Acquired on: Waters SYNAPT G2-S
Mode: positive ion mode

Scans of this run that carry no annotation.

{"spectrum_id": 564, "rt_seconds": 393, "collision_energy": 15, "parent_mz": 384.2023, "ms2": [[248.0852,100],[282.8359,89],[295.0453,81],[110.0720,77],[176.1112,72],[248.9319,66],[353.1760,62],[134.0596,61],[295.1344,57],[183.1510,55],[309.1337,54],[283.0750,51],[305.1078,51],[130.0644,49],[226.0487,49],[279.0841,48],[286.1554,48],[108.0516,47]]}

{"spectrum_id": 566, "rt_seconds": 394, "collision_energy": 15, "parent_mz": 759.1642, "ms2": [[316.1176,100],[169.0966,97],[719.2314,84],[665.5293,79],[102.0564,68],[661.6577,68],[661.5353,68],[701.9842,64],[288.1163,56],[749.8261,55],[129.1032,55],[693.6224,54],[718.0159,54],[740.5853,54],[627.2551,53],[658.9587,53],[367.2041,51],[173.0905,51]]}

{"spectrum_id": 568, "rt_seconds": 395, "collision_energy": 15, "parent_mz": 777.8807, "ms2": [[760.3781,100],[644.2891,61],[520.9637,59],[679.0484,59],[774.0490,55],[570.2430,54],[756.9909,53],[765.7590,53],[736.3452,52],[130.0514,51],[527.2529,48],[712.9288,48],[725.9827,48],[752.3558,48],[746.2198,47],[472.1481,45],[776.3307,45],[217.0847,45]]}

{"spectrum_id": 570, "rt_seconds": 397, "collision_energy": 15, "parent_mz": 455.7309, "ms2": [[327.1349,100],[129.1034,98],[120.0823,81],[433.1986,81],[327.1616,71],[209.0538,64],[368.1949,64],[440.9604,64],[128.1084,63],[199.1768,61],[327.6785,61],[110.0696,54],[350.9969,52],[199.1837,51],[426.2260,51],[158.0836,50],[172.0893,50],[451.4636,49]]}

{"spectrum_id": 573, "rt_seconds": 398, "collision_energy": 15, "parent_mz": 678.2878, "ms2": [[147.0916,100],[359.0977,17],[456.7263,12],[659.2744,10],[448.1978,9],[635.7741,9],[663.2950,9],[492.6661,7],[574.5994,7],[636.2781,7],[503.5280,7],[533.8024,7],[169.1008,6],[457.2300,6],[385.1161,6],[130.0480,6],[599.6661,6],[546.7840,6]]}

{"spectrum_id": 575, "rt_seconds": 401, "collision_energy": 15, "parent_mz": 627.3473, "ms2": [[578.2162,100],[129.1034,93],[578.2305,79],[327.1654,70],[209.0890,67],[605.3271,66],[142.1042,65],[253.0892,65],[365.1151,64],[620.7198,64],[193.0623,57],[560.7463,57],[344.6937,56],[596.3317,55],[558.8299,55],[573.2441,55],[593.9684,55],[348.1678,54]]}

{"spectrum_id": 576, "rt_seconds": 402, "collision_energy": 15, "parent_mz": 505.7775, "ms2": [[361.1637,100],[449.2308,92],[240.1438,84],[455.8255,79],[201.1068,75],[397.4435,73],[120.0822,69],[495.2859,68],[171.1132,65],[115.0879,63],[127.0850,63],[407.7298,63],[435.2762,63],[163.0886,61],[301.1043,61],[349.1899,61],[433.1938,61],[449.2419,60]]}

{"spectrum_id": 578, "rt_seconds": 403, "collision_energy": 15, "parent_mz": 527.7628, "ms2": [[507.2220,100],[271.0653,80],[461.7063,61],[136.0631,60],[346.0416,49],[126.0254,47],[102.0575,45],[110.0702,44],[104.0552,42],[512.2360,42],[226.1177,41],[450.7680,40],[271.0608,40],[155.0815,39],[510.9196,38],[136.0791,37],[129.0515,36],[105.9881,34]]}

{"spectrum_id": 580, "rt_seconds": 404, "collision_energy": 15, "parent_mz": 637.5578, "ms2": [[607.2983,100],[632.8016,71],[129.1010,68],[136.0757,58],[517.2442,51],[187.1088,44],[613.7950,44],[611.2819,43],[553.6274,43],[537.9559,42],[103.0595,40],[610.5911,39],[339.1165,38],[136.0619,37],[637.5546,37],[302.0506,36],[395.1849,36],[531.6024,35]]}

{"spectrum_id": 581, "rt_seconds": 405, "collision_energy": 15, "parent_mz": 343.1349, "ms2": [[237.0268,100],[221.0677,80],[144.1035,75],[136.0775,59],[165.0918,56],[335.4002,56],[220.8565,55],[125.0935,52],[150.0200,51],[205.8439,51],[136.0649,47],[104.0548,44],[231.8583,43],[239.0034,43],[143.1181,41],[246.0911,41],[256.1962,41],[154.0334,40]]}

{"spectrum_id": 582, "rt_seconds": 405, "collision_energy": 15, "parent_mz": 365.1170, "ms2": [[190.1229,100],[174.0916,47],[160.0762,20],[148.0752,17],[191.1273,17],[175.0940,9],[120.0791,8],[103.0555,7],[161.0811,5],[130.0668,5],[365.1178,4],[145.1028,4],[147.0679,4],[131.0747,3],[129.1001,3],[134.0610,3],[129.1043,2],[197.0952,2]]}

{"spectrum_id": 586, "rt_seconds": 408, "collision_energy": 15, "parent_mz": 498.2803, "ms2": [[110.0735,100],[130.0489,79],[129.1023,74],[140.0190,73],[136.0644,72],[136.0601,70],[245.1832,65],[136.0763,62],[408.6850,60],[247.1502,56],[154.0377,53],[114.0536,52],[361.0335,50],[455.8857,50],[218.0797,49],[228.0897,46],[347.1025,45],[120.0814,44]]}

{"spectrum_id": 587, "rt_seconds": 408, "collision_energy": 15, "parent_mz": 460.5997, "ms2": [[252.0723,100],[175.1191,74],[285.0774,73],[281.0348,69],[242.0591,69],[295.0479,57],[286.0859,54],[103.0423,45],[285.0680,44],[247.1026,43],[341.0231,43],[162.0757,39],[188.0523,39],[261.0659,38],[116.0714,37],[355.0701,37],[210.0328,37],[302.1020,37]]}

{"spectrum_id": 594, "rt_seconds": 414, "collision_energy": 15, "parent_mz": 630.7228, "ms2": [[630.7251,100],[609.5764,70],[592.7161,44],[181.0624,41],[619.6893,41],[627.3187,37],[157.0982,34],[592.9109,34],[423.2442,33],[139.0922,32],[593.1110,32],[626.3256,31],[599.0195,29],[550.2732,26],[609.0525,26],[601.3240,23],[120.0833,23],[129.1061,22]]}

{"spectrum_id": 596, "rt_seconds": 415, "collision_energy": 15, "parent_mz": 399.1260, "ms2": [[399.1224,100],[399.1318,60],[279.0851,20],[356.1188,17],[139.9545,13],[238.0715,12],[203.0735,11],[124.0495,11],[118.1313,10],[272.1173,10],[112.0900,9],[129.1040,9],[227.0911,8],[189.0896,8],[120.0033,8],[353.1009,8],[133.0606,8],[131.0460,7]]}

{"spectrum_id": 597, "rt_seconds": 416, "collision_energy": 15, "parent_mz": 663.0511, "ms2": [[129.1030,100],[663.0491,53],[661.1296,47],[659.3417,43],[658.8334,37],[226.1211,37],[130.0484,32],[658.9493,29],[240.1337,27],[659.3248,23],[436.2363,20],[603.2471,20],[639.1261,20],[659.5352,20],[655.3511,19],[650.3193,18],[610.3289,18],[460.9335,18]]}

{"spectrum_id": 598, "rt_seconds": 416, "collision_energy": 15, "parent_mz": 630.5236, "ms2": [[622.2617,100],[608.7845,91],[594.9900,77],[153.0658,76],[534.0239,74],[614.9867,69],[623.8868,67],[596.2531,65],[289.0964,63],[314.8724,63],[344.6578,63],[485.0820,63],[585.2604,62],[610.7574,61],[104.0529,60],[157.0944,60],[582.7460,60],[625.8984,60]]}

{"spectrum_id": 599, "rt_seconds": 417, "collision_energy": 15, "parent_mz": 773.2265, "ms2": [[773.2228,100],[129.1026,52],[768.7405,22],[762.5507,20],[759.7185,17],[771.6284,16],[642.7269,16],[754.3995,16],[770.3882,15],[769.3860,14],[770.2350,14],[762.8790,14],[762.9023,13],[130.0513,13],[768.6101,13],[714.8539,13],[752.2891,12],[709.9466,12]]}

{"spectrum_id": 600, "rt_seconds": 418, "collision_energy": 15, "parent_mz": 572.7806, "ms2": [[538.5948,100],[110.0728,88],[572.7874,67],[546.8820,65],[511.7690,51],[129.1041,49],[395.1406,48],[500.1950,44],[536.4614,39],[414.2229,37],[541.2178,36],[555.5004,35],[552.7899,35],[398.1252,34],[417.1834,34],[130.0513,33],[399.1986,33],[479.7478,33]]}

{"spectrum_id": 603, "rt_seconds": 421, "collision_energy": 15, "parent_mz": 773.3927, "ms2": [[773.3814,100],[129.1051,68],[771.0484,63],[129.0997,62],[676.3459,62],[676.3572,59],[222.1277,54],[742.3898,51],[771.7827,50],[270.1067,49],[735.8680,46],[752.7830,44],[572.9798,42],[394.6955,41],[745.7294,41],[410.6947,39],[539.2828,39],[759.9297,39]]}

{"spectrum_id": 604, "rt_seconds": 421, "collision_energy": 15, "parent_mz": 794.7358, "ms2": [[782.4930,100],[129.1047,86],[102.0555,77],[613.3023,73],[779.2181,72],[658.7343,65],[226.1189,60],[730.3189,59],[153.0654,57],[697.6320,55],[761.3627,55],[737.7258,54],[585.2355,52],[421.6953,51],[785.1225,51],[314.0995,49],[770.5446,49],[722.8738,48]]}

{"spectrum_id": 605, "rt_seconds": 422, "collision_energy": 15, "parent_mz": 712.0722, "ms2": [[129.1034,100],[579.7937,61],[351.1631,58],[310.1757,57],[136.0726,56],[213.1239,54],[629.5284,53],[667.2742,52],[372.1964,50],[535.1224,49],[701.7798,49],[348.7582,49],[601.3312,46],[450.1688,44],[512.2709,44],[655.2089,43],[537.7075,42],[451.2245,39]]}

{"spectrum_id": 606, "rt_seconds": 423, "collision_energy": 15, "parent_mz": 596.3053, "ms2": [[415.6658,100],[454.4868,76],[407.1595,64],[120.0810,63],[440.1465,63],[233.0853,61],[488.7650,61],[291.1870,60],[556.9284,60],[160.1188,57],[140.0735,51],[589.2324,51],[129.0997,50],[341.2123,50],[270.1041,49],[549.7994,49],[258.1111,48],[299.0354,48]]}

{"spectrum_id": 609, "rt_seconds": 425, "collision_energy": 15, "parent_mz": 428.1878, "ms2": [[255.0650,100],[248.1272,15],[256.0677,11],[199.0742,8],[428.1880,7],[248.1211,6],[137.0242,5],[181.0659,4],[227.0703,4],[237.0546,2]]}

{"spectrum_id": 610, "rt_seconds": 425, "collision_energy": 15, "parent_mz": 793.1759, "ms2": [[679.3235,100],[790.0850,75],[761.8392,51],[759.8257,50],[703.3101,50],[789.3499,46],[770.1303,45],[775.8955,44],[732.3479,43],[659.8369,42],[773.6172,41],[739.4214,39],[782.7014,39],[129.1004,37],[736.5121,36],[784.0634,36],[721.0067,35],[748.7932,35]]}

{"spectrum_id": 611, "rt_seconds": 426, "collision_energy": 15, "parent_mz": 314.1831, "ms2": [[105.0706,100],[123.0436,80],[269.1611,69],[195.0860,68],[155.0840,67],[130.0666,59],[214.1357,57],[189.1046,56],[129.1018,52],[151.9782,52],[207.0430,52],[207.0631,52],[301.1830,52],[167.0352,49],[128.0586,48],[135.0039,44],[208.0683,44],[197.1070,44]]}

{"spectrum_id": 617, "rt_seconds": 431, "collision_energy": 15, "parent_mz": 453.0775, "ms2": [[129.1017,100],[445.2207,91],[183.1170,80],[111.0898,72],[130.0485,66],[305.1335,61],[443.7495,61],[167.0845,54],[327.0673,54],[323.1357,53],[178.0850,52],[277.0462,52],[237.0213,51],[291.1165,50],[254.1447,49],[175.0346,46],[369.7175,46],[127.0886,46]]}

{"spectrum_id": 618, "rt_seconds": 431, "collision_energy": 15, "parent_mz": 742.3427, "ms2": [[742.3479,100],[716.7764,42],[730.1287,40],[525.2821,36],[622.0461,35],[738.3791,33],[661.3417,30],[102.0549,29],[621.2070,27],[663.3549,27],[642.9891,26],[692.2668,26],[658.2487,25],[683.0110,25],[169.0983,24],[678.7261,24],[712.0842,24],[662.3223,23]]}

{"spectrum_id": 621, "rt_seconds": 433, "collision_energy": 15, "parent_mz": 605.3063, "ms2": [[605.3079,100],[596.7960,51],[597.3002,33],[120.0803,26],[120.0844,18],[597.8008,15],[597.7908,14],[130.0522,13],[561.3023,12],[110.0737,11],[157.0997,11],[349.1187,11],[441.0945,10],[144.0695,10],[283.1107,10],[115.0856,10],[529.2999,9],[601.5131,9]]}

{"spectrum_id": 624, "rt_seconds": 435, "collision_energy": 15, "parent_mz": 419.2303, "ms2": [[120.0806,100],[318.8614,70],[136.0629,61],[137.0627,60],[155.0795,59],[129.1029,56],[200.9572,55],[398.1581,54],[408.2709,53],[124.0212,52],[305.1550,52],[245.8236,51],[396.0486,50],[102.0575,49],[318.0768,47],[195.0797,44],[148.0742,43],[176.0182,43]]}

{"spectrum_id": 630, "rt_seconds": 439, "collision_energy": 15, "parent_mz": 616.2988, "ms2": [[558.9306,100],[593.4009,91],[325.1264,89],[228.0995,82],[611.6502,82],[407.2316,78],[368.1418,75],[529.7390,70],[542.2588,66],[120.0818,65],[129.1049,64],[213.0821,62],[602.2386,62],[423.8989,56],[518.1917,56],[572.2464,54],[554.7009,54],[319.9131,53]]}

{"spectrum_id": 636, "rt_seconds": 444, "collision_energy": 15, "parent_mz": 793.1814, "ms2": [[519.0923,100],[387.1512,84],[416.0467,80],[588.8737,65],[227.0675,65],[778.0159,61],[776.3504,58],[791.3956,58],[247.0713,49],[748.3451,49],[539.8027,48],[786.8064,47],[245.0791,44],[129.0654,44],[764.8309,44],[438.0796,42],[346.1114,42],[789.3803,42]]}

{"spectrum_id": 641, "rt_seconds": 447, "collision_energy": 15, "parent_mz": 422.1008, "ms2": [[185.0965,100],[155.0815,88],[383.9952,74],[110.0729,74],[249.1476,70],[120.0779,66],[136.0750,62],[197.1195,55],[126.0536,52],[243.0765,48],[264.0706,44],[163.0527,43],[146.0306,42],[148.0388,42],[200.0747,41],[213.1037,39],[416.3907,39],[249.1606,39]]}

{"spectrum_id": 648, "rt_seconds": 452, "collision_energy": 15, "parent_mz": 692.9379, "ms2": [[129.0997,100],[655.7478,79],[129.1044,76],[240.1339,55],[655.9410,47],[226.1171,37],[615.6184,37],[527.6279,34],[213.0868,32],[682.8411,29],[622.6633,29],[679.0468,29],[667.1609,28],[687.6295,28],[661.1511,27],[631.9139,26],[691.3270,25],[654.9339,25]]}

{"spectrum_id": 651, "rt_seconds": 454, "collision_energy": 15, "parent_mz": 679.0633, "ms2": [[129.1026,100],[655.7439,46],[655.9443,46],[679.0596,32],[226.1183,25],[213.0870,20],[655.5453,20],[656.1503,18],[240.1341,17],[656.3395,14],[656.1362,13],[661.3378,13],[661.5452,13],[656.3571,12],[652.3429,11],[185.0928,11],[638.7286,10],[205.0984,10]]}

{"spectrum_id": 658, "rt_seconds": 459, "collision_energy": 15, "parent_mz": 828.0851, "ms2": [[828.0754,100],[828.0940,54],[129.1030,34],[773.6397,12],[826.4183,11],[226.1196,8],[825.2582,8],[825.5760,8],[810.9009,8],[185.0958,7],[773.8955,7],[774.1323,7],[825.0724,7],[804.7946,7],[745.8699,6],[819.4256,6],[825.2417,6],[815.0065,6]]}

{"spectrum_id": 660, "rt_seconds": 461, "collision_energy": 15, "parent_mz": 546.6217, "ms2": [[129.1041,100],[136.0620,90],[408.0763,75],[377.0520,74],[544.6910,72],[431.9480,71],[524.7301,71],[120.0807,62],[231.1529,60],[251.1656,55],[371.1481,55],[291.0977,54],[309.1852,54],[399.1373,52],[488.7254,52],[129.0665,51],[102.0553,50],[427.2004,49]]}

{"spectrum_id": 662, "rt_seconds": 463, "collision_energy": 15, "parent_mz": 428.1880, "ms2": [[248.1249,100],[428.1862,32],[252.1062,17],[249.1278,12],[250.1427,7],[203.0520,7],[205.1128,5],[253.1065,4],[162.0914,4],[219.0728,4],[146.0610,4],[252.0989,4],[234.0971,3],[315.1996,3],[162.0545,2]]}

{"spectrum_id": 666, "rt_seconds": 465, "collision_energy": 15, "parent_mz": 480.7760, "ms2": [[399.2320,100],[129.1037,96],[437.2546,96],[174.0965,86],[156.0095,83],[136.0630,79],[472.2608,73],[195.1156,70],[253.1644,69],[306.1437,61],[123.0465,58],[169.1358,55],[197.1350,54],[437.1579,53],[120.0798,50],[255.1094,48],[173.0035,47],[184.1506,47]]}

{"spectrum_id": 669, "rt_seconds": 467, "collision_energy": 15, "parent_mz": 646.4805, "ms2": [[129.1031,100],[616.7631,40],[621.8453,37],[646.4767,35],[521.4409,33],[120.0802,31],[379.1573,28],[575.6439,27],[579.2847,26],[558.3146,26],[569.2524,26],[610.3107,26],[136.0754,23],[605.3342,23],[618.9696,23],[230.1547,23],[126.0537,22],[112.0877,21]]}

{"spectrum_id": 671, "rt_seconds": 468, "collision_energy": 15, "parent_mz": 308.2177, "ms2": [[112.1128,100],[209.8740,89],[216.1239,67],[198.1148,34],[210.8830,29],[210.8748,25],[176.0940,22],[217.1264,22],[250.9055,19],[250.9006,18],[204.1265,17],[209.0247,16],[234.1297,14],[308.2184,14],[185.0417,14],[227.8894,14],[126.0545,13],[129.1399,13]]}

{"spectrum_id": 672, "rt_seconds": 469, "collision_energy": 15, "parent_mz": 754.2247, "ms2": [[754.2287,100],[129.1039,42],[677.7731,27],[674.7649,20],[727.5990,19],[713.6727,18],[741.5029,16],[226.1158,16],[744.5720,16],[748.6323,16],[110.0730,13],[207.1126,13],[666.0973,13],[685.3651,13],[215.1398,13],[680.8797,12],[710.1378,12],[716.4744,12]]}

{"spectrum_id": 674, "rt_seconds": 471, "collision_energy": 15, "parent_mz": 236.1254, "ms2": [[134.0557,100],[132.9022,93],[133.9131,88],[203.0612,84],[150.9177,77],[116.0739,76],[145.0285,71],[105.0309,69],[193.0835,63],[139.9051,57],[104.0610,51],[149.9034,51],[150.9491,50],[175.0779,50],[147.9238,49],[182.0726,49],[120.0823,47],[117.9333,44]]}

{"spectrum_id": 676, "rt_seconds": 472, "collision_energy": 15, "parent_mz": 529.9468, "ms2": [[129.1017,100],[195.1144,49],[313.0281,48],[199.1797,46],[400.2300,46],[328.1149,46],[372.0826,45],[210.9155,40],[529.9424,40],[364.1839,39],[438.7422,38],[333.1893,37],[139.0852,36],[481.7802,36],[149.0575,36],[375.2048,36],[195.0962,34],[465.2570,34]]}

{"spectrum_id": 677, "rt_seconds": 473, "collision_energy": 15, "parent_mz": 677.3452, "ms2": [[129.1028,100],[542.2477,42],[672.7585,31],[666.7856,29],[185.0916,27],[665.5406,27],[647.1493,27],[226.1208,26],[640.7810,24],[634.1104,23],[664.0841,22],[666.3416,22],[656.3463,22],[597.3437,21],[635.0417,21],[673.3295,20],[674.8528,20],[300.1524,19]]}

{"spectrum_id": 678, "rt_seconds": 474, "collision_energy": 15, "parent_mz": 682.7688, "ms2": [[129.1022,100],[682.7708,72],[663.5045,41],[656.3467,38],[635.3083,37],[658.7590,36],[629.2363,31],[110.0764,30],[571.8728,28],[680.3442,27],[520.7701,26],[655.9420,25],[656.7454,25],[216.1317,24],[314.8228,23],[576.8137,23],[644.7355,23],[659.3401,23]]}

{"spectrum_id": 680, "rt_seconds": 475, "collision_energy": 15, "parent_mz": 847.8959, "ms2": [[847.8895,100],[777.1391,12],[745.8800,11],[818.3531,11],[844.6816,10],[840.4083,10],[842.5829,10],[807.4025,9],[807.2444,9],[764.0366,8],[715.1722,8],[783.9907,8],[841.1400,8],[111.9873,8],[505.7859,8],[226.1207,8],[492.7051,8],[838.8870,7]]}

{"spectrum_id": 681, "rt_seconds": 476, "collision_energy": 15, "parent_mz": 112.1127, "ms2": [[112.1101,100]]}

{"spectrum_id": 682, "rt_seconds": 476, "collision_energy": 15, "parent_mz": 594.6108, "ms2": [[129.1024,100],[581.6404,33],[541.8666,29],[594.6070,27],[211.1202,25],[378.0080,24],[213.0897,21],[476.7208,19],[518.7875,18],[543.2357,18],[588.6155,18],[579.1983,18],[296.1638,16],[538.9261,16],[220.0822,16],[486.1534,15],[225.0991,15],[289.0235,15]]}

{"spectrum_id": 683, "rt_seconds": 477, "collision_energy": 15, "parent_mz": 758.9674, "ms2": [[187.0678,100],[644.6539,98],[316.1141,95],[741.3369,85],[753.5793,79],[641.2817,78],[741.3154,74],[632.5177,72],[682.5503,72],[480.2226,69],[129.1000,68],[646.2568,67],[179.0507,66],[305.0850,66],[244.1330,65],[589.8248,61],[609.2632,61],[217.0826,60]]}

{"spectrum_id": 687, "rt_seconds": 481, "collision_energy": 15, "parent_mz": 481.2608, "ms2": [[481.2603,100]]}

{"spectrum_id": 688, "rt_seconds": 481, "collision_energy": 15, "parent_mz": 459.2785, "ms2": [[285.0741,100],[305.0624,37],[329.1177,36],[168.1506,29],[120.0825,29],[396.2287,26],[167.1187,26],[136.0776,25],[256.0978,25],[283.1459,24],[110.0735,23],[101.0611,22],[287.0526,21],[381.0589,21],[411.0869,20],[263.0475,20],[342.2956,19],[451.1892,19]]}

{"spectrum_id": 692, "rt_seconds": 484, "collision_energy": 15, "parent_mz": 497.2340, "ms2": [[497.2306,100],[497.2407,44],[321.0791,9],[110.0726,8],[136.0638,7],[313.2752,6],[482.1191,6],[215.1101,6],[462.2916,6],[105.0714,5],[391.6963,5],[388.2064,5],[344.0915,5],[418.1671,5],[282.1258,4],[458.1467,4],[169.0971,4],[208.1118,4]]}

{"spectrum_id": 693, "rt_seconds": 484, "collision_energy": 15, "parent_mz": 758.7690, "ms2": [[743.2051,100],[734.8157,90],[647.0438,79],[227.0660,70],[633.7943,69],[705.6069,69],[404.7279,67],[663.8538,67],[159.0759,64],[740.0691,62],[725.3051,61],[717.1432,61],[645.3069,56],[711.0377,52],[668.6160,51],[633.4396,50],[675.3788,50],[331.1707,50]]}

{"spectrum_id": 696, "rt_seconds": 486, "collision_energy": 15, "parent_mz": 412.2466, "ms2": [[213.1234,100],[154.0984,83],[183.1223,74],[259.1825,63],[110.0714,62],[186.0989,54],[126.1015,47],[158.0975,43],[184.0775,40],[209.1342,39],[195.0334,38],[144.0790,37],[168.0664,37],[412.2444,37],[116.0728,36],[212.1073,36],[303.0155,36],[181.0992,34]]}

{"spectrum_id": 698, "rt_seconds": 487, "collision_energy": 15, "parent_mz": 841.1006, "ms2": [[791.6238,100],[141.1039,47],[793.7598,38],[824.4500,32],[792.9261,30],[819.5140,28],[829.0388,28],[762.9383,27],[155.0803,27],[832.4019,27],[825.4654,27],[719.3707,26],[836.8466,24],[789.3455,23],[839.2488,23],[827.9543,23],[763.0837,22],[185.0953,22]]}

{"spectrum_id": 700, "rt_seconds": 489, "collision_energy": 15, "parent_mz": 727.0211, "ms2": [[652.1373,100],[710.0978,86],[716.7938,79],[689.5679,66],[638.9308,58],[689.9120,55],[631.8884,55],[626.1038,53],[575.9636,49],[669.2852,48],[572.3289,47],[721.3618,46],[344.1040,44],[472.1664,44],[640.6984,43],[229.0859,42],[203.1507,42],[434.1186,42]]}

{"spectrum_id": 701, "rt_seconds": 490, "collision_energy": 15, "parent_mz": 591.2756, "ms2": [[120.0804,100],[110.0706,53],[234.1024,47],[526.2849,39],[591.2776,38],[546.6279,37],[327.0913,37],[471.2236,36],[578.1925,36],[377.0019,35],[497.2413,34],[157.0604,32],[157.1072,31],[253.9650,31],[427.1520,31],[532.2820,31],[395.1804,30],[584.2365,30]]}

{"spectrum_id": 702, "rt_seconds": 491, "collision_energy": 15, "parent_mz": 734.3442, "ms2": [[734.3365,100],[505.8518,53],[611.0291,44],[155.0827,36],[330.1674,35],[683.3206,34],[707.3284,32],[550.2352,32],[129.1042,30],[551.0339,30],[723.9149,29],[550.5297,29],[461.2068,28],[464.2267,28],[671.6715,28],[697.8455,27],[727.7157,27],[563.8024,27]]}

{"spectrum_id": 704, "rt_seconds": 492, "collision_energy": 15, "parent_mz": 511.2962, "ms2": [[511.2968,100],[414.2405,20],[237.1340,20],[157.1045,19],[140.0837,16],[333.2243,15],[115.0887,15],[472.0971,13],[424.9857,12],[468.2480,12],[261.1286,12],[192.0615,11],[130.0494,11],[124.0748,10],[412.1179,10],[337.0737,10],[467.1456,10],[140.0786,10]]}
